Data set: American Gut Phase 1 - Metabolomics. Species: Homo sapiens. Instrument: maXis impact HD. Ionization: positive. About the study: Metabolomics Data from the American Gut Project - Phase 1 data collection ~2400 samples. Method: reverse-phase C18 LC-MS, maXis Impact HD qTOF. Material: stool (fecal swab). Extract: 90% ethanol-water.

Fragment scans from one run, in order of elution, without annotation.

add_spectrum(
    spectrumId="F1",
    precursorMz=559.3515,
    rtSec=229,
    msms=[(215.1283,10000),(523.3105,1927),(259.1548,1744),(541.3229,1732),(559.3495,1489),(89.0596,1421),(133.0855,1335),(216.1328,1223),(303.1798,1116),(177.1122,937),(221.1375,605),(347.2083,603),(524.3147,498),(542.3284,418),(243.1516,417),(125.0963,344),(87.0443,339),(197.1177,310),(124.0786,288),(199.1291,283),(391.2322,272),(189.1116,203),(210.1155,201)]
)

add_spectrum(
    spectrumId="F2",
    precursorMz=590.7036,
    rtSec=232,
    msms=[(133.0861,10000),(89.0606,7837),(221.1401,4219),(155.1006,2944),(177.1133,2915),(146.0940,2271),(144.0767,1855),(265.1649,1764),(102.0678,1334),(590.7104,1288),(166.0983,1135),(583.3438,1074),(219.1260,1058),(232.1292,1028),(178.1174,1013),(240.1462,997),(80.0546,966),(199.1247,966),(117.0889,951),(210.1159,951),(271.1521,951),(315.2054,905),(203.1295,859),(90.0628,844),(309.1857,828),(327.1828,798),(188.1035,782),(199.0894,782),(588.3441,782),(131.0696,767),(233.0720,767),(331.2018,751),(582.3453,721),(353.2198,706),(365.2421,706),(174.0795,675)]
)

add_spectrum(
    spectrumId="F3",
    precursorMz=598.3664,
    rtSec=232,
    msms=[(215.1296,10000),(89.0594,9414),(133.0854,6934),(221.1393,4299),(177.1126,3333),(102.0669,2111),(590.7150,1964),(592.7016,1830),(134.0914,1785),(146.0949,1470),(155.0985,1302),(265.1647,1302),(243.1555,1133),(303.1703,1111),(596.3892,1021),(254.1397,1010),(298.1697,1010),(210.1171,999),(276.1634,965),(567.3311,965),(585.3454,965),(347.2104,931),(188.1032,909),(125.0955,898),(239.1605,898),(591.3676,898),(308.1909,842),(156.1105,797),(259.1525,763),(199.1289,741),(523.3158,718),(232.1392,696),(592.3602,696),(80.0531,685),(216.1315,685),(595.3323,673)]
)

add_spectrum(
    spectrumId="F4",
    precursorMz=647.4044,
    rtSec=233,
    msms=[(215.1288,10000),(647.4045,3377),(629.3707,1622),(259.1553,1605),(611.3663,1439),(303.1781,1333),(216.1309,1129),(89.0589,856),(133.0853,851),(630.3783,804),(347.2083,704),(241.1441,644),(197.1174,598),(612.3680,480),(177.1106,390),(260.1600,334),(391.2347,304),(631.3790,249),(189.1129,242),(435.2555,236),(285.1641,214),(87.0448,202)]
)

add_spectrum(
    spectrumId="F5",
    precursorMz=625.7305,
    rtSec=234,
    msms=[(622.0279,10000),(623.0315,4985),(540.0070,1555),(624.0287,1294),(89.0588,1166),(215.1290,1062),(245.9385,954),(133.0873,884),(247.9341,842),(477.9901,695),(221.1388,662),(177.1117,617),(331.9566,599),(558.0195,515),(212.9168,509),(265.9443,471),(246.9205,454),(289.9427,452),(288.9312,424),(269.9361,408),(351.9599,406),(352.9406,406),(393.9648,399),(413.9790,365),(541.0094,359),(415.9705,357),(267.9373,349),(254.9269,336),(455.9876,330),(248.9201,324),(620.0580,324),(265.1654,298),(285.9499,289),(287.9446,287),(309.9523,273),(290.9305,263)]
)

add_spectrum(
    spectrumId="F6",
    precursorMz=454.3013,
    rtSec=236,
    msms=[(199.1331,10000),(419.2666,2439),(454.3058,2120),(331.2112,1758),(89.0641,1022),(243.1639,978),(133.0879,934),(200.1371,879),(452.3125,538),(117.0733,494),(177.1113,472),(420.2653,461),(439.3037,439),(346.1511,428),(382.2967,417),(132.0917,363),(102.0668,352),(124.0825,341),(185.0847,341),(452.2490,341),(332.2267,330),(347.1535,330),(223.1270,319),(336.0026,319),(417.2399,319),(162.0409,297),(211.0999,297),(241.1487,297),(375.2077,297),(80.0566,286),(437.2778,286),(134.0872,275),(358.9364,275),(95.0854,264),(190.9978,264),(280.8663,264)]
)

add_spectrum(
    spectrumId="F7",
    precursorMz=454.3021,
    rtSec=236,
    msms=[(199.1331,10000),(419.2670,2122),(454.3051,1804),(229.1438,1036),(200.1345,894),(89.0609,727),(375.2384,643),(109.1031,518),(133.0850,485),(420.2672,393),(359.2578,384),(332.2119,368),(177.0636,351),(421.2688,342),(110.1048,326),(437.2611,317),(115.0697,301),(202.2167,301),(362.7258,301),(433.1750,301),(146.0931,292),(376.1751,292),(199.0868,284),(434.2406,284),(331.1741,276),(138.9997,267),(191.9408,259),(272.1812,259),(360.2566,251),(144.1128,242),(141.0922,234),(246.0724,234),(383.2902,234),(97.0675,226),(417.0170,226),(200.1126,217)]
)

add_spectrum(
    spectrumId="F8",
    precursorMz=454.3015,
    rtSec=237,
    msms=[(199.1321,10000),(419.2578,1881),(454.2980,1702),(200.1380,1398),(375.2374,656),(89.0596,421),(177.1116,414),(133.0838,390),(173.1193,382),(229.1381,359),(331.2044,344),(449.2713,328),(161.0638,304),(192.1046,297),(211.1260,297),(419.1980,297),(338.0912,289),(255.2042,281),(99.9762,273),(111.0765,273),(221.1380,273),(452.1978,273),(365.2524,265),(144.0800,250),(201.1373,250),(349.9434,250),(438.2626,250),(297.0565,242),(237.0621,226),(409.1354,226),(391.8626,219),(230.9798,211),(419.3191,211),(437.2753,211),(229.1963,203),(337.1133,203)]
)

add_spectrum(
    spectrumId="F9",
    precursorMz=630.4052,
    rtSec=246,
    msms=[(199.1336,10000),(630.4061,5723),(133.0852,1527),(200.1390,1281),(89.0582,1115),(596.3708,789),(123.0784,507),(221.1431,434),(595.3652,434),(243.1610,405),(87.0487,376),(331.2082,347),(274.1818,333),(177.1110,318),(613.3790,297),(626.3631,289),(146.0984,282),(168.1104,282),(248.8024,282),(124.0762,275),(117.0886,268),(131.0704,260),(175.0874,260),(492.9201,260),(544.9712,260),(628.5935,260),(307.0127,253),(581.2396,246),(126.0970,239),(261.1257,239),(285.1764,239),(354.1621,239),(358.6787,239),(586.9651,239),(119.0918,231),(150.0769,231)]
)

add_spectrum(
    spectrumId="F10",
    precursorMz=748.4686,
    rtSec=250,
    msms=[(229.1444,10000),(748.4697,7051),(139.1112,1708),(89.0579,1403),(133.0838,1240),(361.2201,1219),(131.0713,1199),(731.4352,1077),(195.0998,996),(273.1752,996),(451.2498,975),(625.3900,975),(439.0797,935),(317.1806,894),(313.1951,874),(515.2695,874),(172.1132,854),(265.1413,854),(599.2520,854),(189.0474,813),(231.1597,813),(255.1576,813),(335.0280,813),(352.2252,793),(265.0100,752),(327.1169,752),(429.2320,752),(714.4643,752),(249.0910,732),(174.0739,712),(562.7872,712),(416.2562,691),(117.0695,671),(199.1311,671),(211.1444,671),(129.0660,651)]
)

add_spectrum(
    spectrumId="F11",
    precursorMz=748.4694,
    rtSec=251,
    msms=[(748.4745,10000),(229.1428,8062),(273.1711,2644),(89.0613,1855),(419.1381,1194),(429.3089,895),(109.0683,853),(513.5172,831),(139.0434,810),(345.2065,810),(165.0538,789),(663.3833,789),(102.0662,768),(371.2378,746),(249.0852,725),(581.3143,725),(688.2818,725),(405.9770,682),(411.1482,682),(645.2242,682),(178.1196,661),(572.3831,661),(597.3433,661),(629.2579,661),(225.0409,640),(516.1360,640),(746.9638,640),(90.0596,597),(175.0951,597),(292.8640,597),(317.1953,597),(321.2478,597),(556.3400,597),(653.3124,597),(714.2748,597),(255.1608,576)]
)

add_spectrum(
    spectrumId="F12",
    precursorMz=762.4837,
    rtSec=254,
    msms=[(199.1354,10000),(762.4842,9233),(89.0619,1920),(200.1361,1770),(133.0845,1553),(727.4504,1353),(124.0786,1119),(267.1487,868),(703.2475,785),(650.3876,768),(142.9395,701),(759.4454,684),(443.1889,651),(501.0119,651),(321.2490,634),(288.1797,618),(378.2405,618),(474.2259,601),(733.3907,601),(760.4666,601),(136.1073,584),(177.0956,568),(336.1372,568),(385.2324,568),(455.9843,568),(485.2927,568),(178.1122,551),(232.1212,551),(580.2930,551),(709.4377,551),(711.3977,551),(201.1376,534),(526.2967,534),(565.2071,534),(395.2140,518),(645.4384,518)]
)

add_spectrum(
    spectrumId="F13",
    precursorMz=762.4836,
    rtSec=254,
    msms=[(199.1343,10000),(762.4854,4275),(200.1375,1892),(177.1122,932),(89.0609,547),(693.1285,538),(403.2243,519),(521.2009,500),(605.7257,451),(133.0847,423),(87.0417,394),(325.1974,394),(414.2678,365),(215.1306,346),(237.1411,346),(760.4684,346),(303.1685,336),(365.2101,336),(449.2329,336),(123.0458,317),(195.1193,317),(456.1873,317),(159.1094,307),(227.1610,307),(283.1702,307),(351.9593,307),(424.6900,307),(109.1035,298),(146.0910,298),(303.8479,298),(367.1797,298),(442.1879,298),(585.2148,298),(730.1123,298),(732.1927,298),(160.1183,288)]
)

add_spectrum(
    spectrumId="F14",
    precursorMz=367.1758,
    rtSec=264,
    msms=[(367.1793,10000),(307.1517,3472),(165.1261,1855),(247.1325,1615),(132.0451,1100),(342.2567,1100),(147.1185,1031),(145.0638,997),(226.0780,997),(145.1153,962),(227.1800,962),(252.9035,962),(271.1510,894),(184.1490,825),(93.0677,790),(304.1607,790),(143.1050,756),(258.9496,756),(111.0814,721),(189.1255,687),(308.1562,687),(365.1783,687),(163.1531,653),(157.0074,584),(327.8428,584),(318.1274,550)]
)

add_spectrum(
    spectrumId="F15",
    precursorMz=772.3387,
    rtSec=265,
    msms=[(429.1193,10000),(772.3347,6045),(385.0923,5220),(430.1228,3362),(769.4336,3098),(193.0529,2419),(341.0692,2065),(474.1563,1947),(359.0804,1387),(386.0934,1387),(431.1161,1298),(480.7567,1298),(451.0859,1239),(757.3256,1210),(265.0450,1151),(756.2932,1151),(757.2230,1151),(274.1703,1033),(363.1776,1033),(473.1684,1033),(237.0748,1003),(525.2709,1003),(89.0647,944),(360.7005,944),(707.6581,944),(135.0818,914),(409.8872,914),(608.9093,914),(702.5516,914),(441.7845,885),(724.3292,885),(104.1140,856),(221.1566,856),(243.1444,856),(250.9533,856),(507.0184,856)]
)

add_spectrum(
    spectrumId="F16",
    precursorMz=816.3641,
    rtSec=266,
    msms=[(816.3632,10000),(429.1195,7744),(385.0959,5986),(193.0518,4578),(237.0772,3982),(149.0235,3511),(430.1218,3259),(473.1353,2257),(133.0841,2101),(386.1037,1693),(87.0448,1630),(359.0794,1599),(281.1070,1442),(341.0710,1442),(177.1124,1411),(800.3347,1379),(706.2836,1254),(799.3174,1254),(555.7966,1223),(227.1476,1191),(812.0822,1191),(147.0484,1097),(321.2422,1097),(361.1744,1097),(676.3102,1097),(789.0518,1097),(124.0780,1035),(740.4821,1035),(237.0139,1003),(407.9884,1003),(561.1689,1003),(194.0525,972),(388.2481,972),(471.1402,972),(598.2529,972),(812.9845,972)]
)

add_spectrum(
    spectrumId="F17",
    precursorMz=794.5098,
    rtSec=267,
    msms=[(794.5134,10000),(143.1065,7876),(429.1133,1216),(777.4737,1069),(791.4243,1003),(792.4734,976),(235.1189,749),(699.3284,695),(791.2870,695),(155.0995,562),(506.2610,562),(792.2880,562),(279.7235,535),(761.9297,535),(523.2403,508),(791.3570,508),(157.1226,495),(587.6025,495),(727.4547,495),(791.2632,495),(133.0826,481),(600.1479,481),(387.2352,468),(728.7383,468),(779.3598,468),(135.1201,454),(260.1268,454),(779.4893,454),(268.1715,441),(233.1479,428),(397.2409,428),(414.6657,428),(649.1685,428),(694.3695,428),(391.0249,414),(675.2361,414)]
)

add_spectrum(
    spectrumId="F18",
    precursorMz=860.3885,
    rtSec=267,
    msms=[(860.3891,10000),(429.1164,8340),(385.0875,3594),(133.0863,3064),(473.1452,2766),(193.0486,2443),(359.0803,2028),(843.3762,1866),(517.1688,1682),(237.0775,1613),(172.1439,1405),(474.1440,1383),(430.1263,1360),(366.2257,1245),(387.0969,1129),(845.3671,1129),(411.1001,1083),(207.1164,1014),(262.8271,1014),(87.0424,968),(394.2975,968),(765.1154,968),(175.0379,898),(566.1939,876),(630.3702,876),(730.0802,853),(211.1433,806),(407.2635,784),(635.5479,784),(858.5034,784),(194.0592,760),(226.1714,760),(378.1895,760),(857.4899,760),(360.0729,737),(445.1110,737)]
)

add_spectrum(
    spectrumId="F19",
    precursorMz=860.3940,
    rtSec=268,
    msms=[(860.3901,10000),(429.1163,7886),(385.0953,4783),(193.0522,2551),(430.1138,2460),(386.0959,2437),(473.1479,2345),(177.1119,1541),(841.4590,1310),(341.0677,1288),(718.3040,1288),(711.2771,1104),(89.0569,1080),(712.1409,1080),(858.5273,966),(297.0328,942),(359.0715,942),(663.2429,942),(858.4210,942),(237.0768,897),(563.1752,873),(759.4663,873),(173.8202,828),(87.0464,804),(735.2225,804),(407.1961,782),(449.8033,782),(801.4456,782),(406.1995,759),(531.3295,759),(843.6603,759),(118.9184,735),(410.8685,735),(760.3959,735),(857.3492,735),(371.1348,713)]
)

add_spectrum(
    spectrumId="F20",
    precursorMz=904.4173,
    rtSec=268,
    msms=[(429.1175,10000),(904.4198,7744),(341.0649,4563),(430.1236,3494),(385.0938,3296),(89.0640,2085),(517.1693,1887),(473.1445,1747),(237.0783,1719),(193.0511,1521),(215.1169,1409),(887.3705,1324),(238.0823,1212),(133.0826,1183),(133.0706,1155),(359.0825,1127),(831.3348,1071),(885.4913,1071),(313.1066,1042),(364.2190,1042),(665.7119,1042),(175.0976,1014),(475.1280,1014),(323.1714,958),(649.2550,958),(792.9221,958),(295.2359,930),(474.1304,930),(340.2124,873),(452.0256,873),(496.2448,873),(889.4042,873),(157.1030,845),(169.1015,845),(323.2071,845),(326.0813,845)]
)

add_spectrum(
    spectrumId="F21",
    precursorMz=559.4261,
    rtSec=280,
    msms=[(117.0906,10000),(541.3964,8325),(559.4271,5605),(233.1763,3056),(542.3965,2145),(133.0867,1507),(349.2610,1423),(225.1843,1380),(291.2236,1337),(144.0792,1041),(391.1797,913),(464.3208,849),(537.5432,828),(490.9321,764),(88.9513,743),(171.1367,743),(314.6635,743),(367.0694,743),(141.0719,722),(154.0928,679),(177.1418,679),(238.1485,679),(243.1991,679),(309.2343,679),(408.3135,679),(285.8510,658),(475.2347,658),(183.1183,637),(201.1136,637),(359.2109,637),(79.0522,616),(175.1384,616),(329.2216,616),(159.1353,594),(407.3024,594),(452.1649,594)]
)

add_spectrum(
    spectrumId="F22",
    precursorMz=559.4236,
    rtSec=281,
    msms=[(541.3931,10000),(175.1338,6396),(117.0924,6045),(557.2912,3586),(559.4230,1915),(233.1769,1863),(542.3998,1442),(291.2158,1406),(407.2986,1406),(349.2502,1160),(156.1125,1002),(131.0761,931),(225.1849,931),(557.0115,914),(540.6732,844),(199.1192,809),(339.7172,809),(518.2127,756),(115.0743,721),(543.4030,721),(169.1215,703),(231.0551,668),(305.1684,650),(483.3520,650),(135.0994,633),(110.0637,615),(394.1282,598),(118.0932,580),(221.1410,580),(291.8401,580),(526.2963,580),(235.1229,562),(309.2286,562),(320.2658,562),(251.1808,545),(136.9712,527)]
)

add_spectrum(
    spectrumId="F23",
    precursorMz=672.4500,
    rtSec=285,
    msms=[(241.1807,10000),(672.4550,5571),(669.2657,5059),(242.1863,4102),(225.1845,3982),(299.1850,3743),(89.0620,3025),(670.2743,2576),(221.1455,2485),(655.4335,1917),(549.2512,1587),(480.3126,1437),(303.7084,1317),(224.9261,1288),(665.7166,1227),(513.0431,1198),(123.1188,1138),(656.4399,1138),(211.1332,1108),(239.1421,1108),(213.1127,1078),(655.3464,1078),(669.6814,1078),(670.4304,1078),(609.2486,988),(133.0861,958),(576.1636,958),(562.3434,928),(247.1498,869),(261.1832,869),(293.1360,869),(337.1619,869),(397.2211,869),(629.2917,869),(293.1736,839),(312.1494,839)]
)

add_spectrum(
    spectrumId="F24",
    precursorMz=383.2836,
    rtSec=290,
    msms=[(171.1384,10000),(365.2531,1299),(172.1415,1088),(366.2575,328)]
)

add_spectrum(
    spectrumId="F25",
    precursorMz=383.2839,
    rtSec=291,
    msms=[(171.1382,10000),(365.2544,1311),(172.1419,1048),(366.2587,311)]
)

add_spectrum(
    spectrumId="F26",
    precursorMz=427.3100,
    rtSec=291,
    msms=[(171.1385,10000),(409.2801,1438),(172.1422,1241),(410.2836,366),(89.0596,261)]
)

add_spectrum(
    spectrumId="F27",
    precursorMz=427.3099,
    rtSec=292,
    msms=[(171.1385,10000),(409.2797,1868),(172.1414,1165),(410.2829,503),(427.3082,228),(133.0863,211)]
)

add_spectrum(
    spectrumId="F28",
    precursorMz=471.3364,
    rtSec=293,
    msms=[(171.1385,10000),(453.3060,1635),(172.1421,1031),(454.3089,442),(133.0863,383),(471.3354,335),(89.0595,263)]
)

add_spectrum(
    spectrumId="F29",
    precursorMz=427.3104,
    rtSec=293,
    msms=[(171.1385,10000),(409.2803,1370),(172.1417,1232),(410.2822,404),(89.0593,250),(133.0855,217)]
)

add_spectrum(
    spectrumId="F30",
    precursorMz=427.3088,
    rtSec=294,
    msms=[(171.1385,10000),(409.2798,1740),(172.1416,1393),(410.2822,447),(133.0861,262)]
)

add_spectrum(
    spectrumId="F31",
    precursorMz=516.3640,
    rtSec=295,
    msms=[(171.1385,10000),(514.3586,3074),(497.3326,2446),(172.1420,1096),(498.3365,587),(133.0864,466),(89.0599,341),(177.1123,267)]
)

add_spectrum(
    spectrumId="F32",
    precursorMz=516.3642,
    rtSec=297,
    msms=[(171.1384,10000),(514.3584,2360),(497.3324,1959),(172.1416,1039),(133.0862,463),(498.3360,461),(89.0598,408)]
)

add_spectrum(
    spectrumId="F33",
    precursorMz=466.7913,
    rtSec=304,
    msms=[(171.1379,10000),(133.0837,1193),(407.1982,1078),(172.1436,804),(145.0987,618),(391.1459,618),(221.1387,560),(347.1828,503),(187.1484,489),(177.1140,431),(89.0602,424),(458.2733,424),(229.1439,417),(87.0412,410),(409.1584,395),(442.1570,388),(205.1602,367),(265.1766,367),(432.1671,359),(99.0810,338),(287.1609,309),(127.1134,302),(188.1004,294),(212.1007,294),(217.1574,287),(451.2286,280),(81.0710,273),(166.0888,259),(279.0065,259),(303.2183,259),(373.1423,259),(134.0892,251),(392.1761,244),(393.2444,244),(406.1808,244),(447.7987,244)]
)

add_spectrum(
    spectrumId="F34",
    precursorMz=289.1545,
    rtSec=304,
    msms=[(289.1560,10000),(227.2036,1123),(243.1710,1041),(161.0720,986),(135.1197,959),(272.2498,876),(242.2395,740),(269.2015,685),(107.0877,630),(120.9635,603),(166.0956,575)]
)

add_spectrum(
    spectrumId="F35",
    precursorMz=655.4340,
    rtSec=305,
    msms=[(371.2574,10000),(389.2652,6353),(325.2537,5303),(353.2493,2319),(372.2631,2051),(147.1178,1787),(655.4294,1753),(98.9857,1064),(335.2352,947),(326.2536,889),(390.2726,869),(653.2772,625),(161.1313,586),(133.0854,566),(199.1496,557),(343.1299,552),(329.1923,532),(267.1739,493),(197.1375,488),(307.2399,430),(269.1837,415),(354.2480,415),(145.0999,410),(652.3896,400),(595.2731,376),(149.1327,371),(391.2760,361),(183.1192,303),(243.1356,293),(249.1772,293),(271.1691,283),(651.4025,278),(415.2057,273),(185.1323,269),(187.1454,269),(121.1016,264)]
)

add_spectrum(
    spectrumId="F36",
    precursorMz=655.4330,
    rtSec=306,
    msms=[(371.2588,10000),(325.2525,5469),(389.2690,5361),(372.2617,2233),(326.2571,1864),(655.4343,1626),(353.2460,1619),(98.9834,1239),(390.2749,1073),(307.2441,1022),(147.1168,647),(335.2385,560),(327.2574,517),(354.2521,513),(329.1949,444),(243.1388,437),(199.1452,405),(336.2308,383),(653.2858,383),(373.2614,368),(211.1479,365),(165.1234,322),(267.1749,318),(161.1329,314),(337.2522,307),(183.1168,285),(213.1652,282),(171.1371,278),(212.1548,278),(173.1321,271),(171.1218,267),(343.1270,264),(245.1588,257),(391.2814,246),(157.1061,242),(389.2097,217)]
)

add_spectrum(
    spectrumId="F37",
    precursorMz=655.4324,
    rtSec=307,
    msms=[(371.2569,10000),(389.2696,5737),(325.2529,4580),(353.2467,2659),(372.2611,2286),(326.2582,1700),(655.4360,1420),(390.2698,1368),(307.2414,1166),(343.1338,997),(213.1637,945),(147.1198,938),(149.1314,828),(653.2820,736),(373.2651,697),(98.9845,638),(335.2407,606),(267.1738,567),(329.1973,554),(171.1415,534),(199.1490,528),(533.2715,430),(136.9321,397),(321.1429,397),(295.2054,384),(571.2863,371),(215.1808,365),(252.1904,345),(336.2339,345),(652.3986,332),(148.1203,319),(166.0926,313),(239.1440,313),(185.1237,306),(171.1198,300),(595.2492,300)]
)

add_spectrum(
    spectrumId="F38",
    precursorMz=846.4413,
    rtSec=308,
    msms=[(415.2123,10000),(119.0853,7593),(416.2163,2847),(135.0803,2817),(281.1386,2200),(432.2417,1522),(437.1932,1473),(417.2166,748),(433.2393,731),(120.0896,383),(745.4999,309),(145.0533,304),(285.2009,300),(136.0888,296),(843.3629,287),(434.2560,265),(133.0657,226),(412.2152,200)]
)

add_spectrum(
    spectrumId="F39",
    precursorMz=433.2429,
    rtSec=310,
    msms=[(119.0857,10000),(135.0813,3821),(415.2102,3398),(405.1634,1142),(281.1390,1021),(416.2134,944),(120.0883,879),(147.0649,789),(428.1818,707),(107.0871,577),(423.1578,560),(129.0536,543),(277.0064,487),(282.1425,396),(351.1293,396),(136.0829,315),(133.0661,310),(406.1617,302),(127.0385,297),(431.2599,293),(387.1494,289),(430.1473,220),(111.0463,215)]
)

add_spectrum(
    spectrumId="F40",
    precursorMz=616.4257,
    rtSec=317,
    msms=[(185.1544,10000),(616.4340,3679),(267.9416,3057),(199.1499,3013),(558.0106,2781),(285.9501,2391),(257.1955,1885),(600.4001,1793),(143.0844,1702),(309.9505,1702),(133.0871,1356),(201.8599,1288),(289.9370,1241),(142.0815,1218),(245.9308,1196),(413.9726,1196),(229.1932,1149),(377.2403,1149),(243.9414,1104),(250.9700,1080),(393.9754,1080),(210.1232,1058),(247.9341,1058),(540.0081,1058),(543.3401,1058),(613.3593,1058),(391.9789,1035),(613.4354,1035),(117.0681,989),(186.1579,989),(227.9262,989),(274.9339,989),(351.9533,989),(414.9753,966),(557.2819,966),(559.2770,966)]
)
